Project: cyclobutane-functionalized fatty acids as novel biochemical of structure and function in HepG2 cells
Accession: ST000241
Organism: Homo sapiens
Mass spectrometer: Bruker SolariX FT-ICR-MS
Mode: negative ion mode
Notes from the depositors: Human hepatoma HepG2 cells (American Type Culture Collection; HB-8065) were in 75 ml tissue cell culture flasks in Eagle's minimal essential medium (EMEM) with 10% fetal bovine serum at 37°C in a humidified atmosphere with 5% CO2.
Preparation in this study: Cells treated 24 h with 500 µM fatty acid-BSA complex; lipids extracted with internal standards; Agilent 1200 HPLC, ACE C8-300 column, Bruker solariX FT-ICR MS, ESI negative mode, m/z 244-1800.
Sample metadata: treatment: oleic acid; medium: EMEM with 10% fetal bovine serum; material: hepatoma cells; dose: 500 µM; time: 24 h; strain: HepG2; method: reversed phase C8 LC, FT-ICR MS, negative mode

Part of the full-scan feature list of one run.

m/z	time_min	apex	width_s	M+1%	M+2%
311.166	15.33	8.0e4	11	-	-
827.084	15.36	1.0e5	47	-	-
671.069	15.36	8.9e4	4	-	-
833.592	15.72	9.2e4	9	-	-
671.070	15.83	7.5e4	5	-	-
775.580	15.84	8.4e4	7	-	-
827.085	15.93	8.4e4	8	-	-
790.543	16.20	1.0e5	8	-	-
828.557	16.20	8.6e4	11	-	-
277.210	16.20	6.7e4	12	-	-
808.579	16.21	1.1e5	26	-	-
671.070	16.24	1.1e5	16	-	-
804.588	16.29	9.3e4	10	-	-
299.200	16.30	1.1e5	14	-	-
827.084	16.30	1.1e5	16	-	-
268.203	16.33	1.1e5	23	-	-
276.876	16.35	1.1e5	36	-	-
776.527	16.35	8.2e4	17	-	-
830.550	16.54	1.2e5	16	-	-
858.602	16.62	8.1e4	4	-	-
804.577	16.81	1.1e5	11	-	-
830.593	16.84	1.2e5	7	-	-
858.601	16.90	8.0e4	6	-	-
671.069	16.98	9.1e4	14	-	-
790.541	16.99	1.3e5	15	-	-
778.543	16.99	1.0e5	7	-	-
827.085	17.39	8.7e4	4	-	-
790.542	17.42	8.6e4	7	-	-
808.579	17.45	1.2e5	23	-	-
502.287	17.47	6.0e4	5	-	-
671.069	17.48	1.1e5	26	-	-
277.210	17.51	5.7e4	13	-	-
804.577	17.56	1.2e5	12	-	-
268.203	17.56	1.0e5	90	-	-
775.579	17.59	1.3e5	11	-	-
653.289	17.66	9.9e4	6	-	-
805.540	17.68	8.2e4	10	-	-
827.084	17.77	1.1e5	19	-	-
276.876	17.87	5.7e4	7	-	-
832.591	17.95	1.3e5	24	-	-
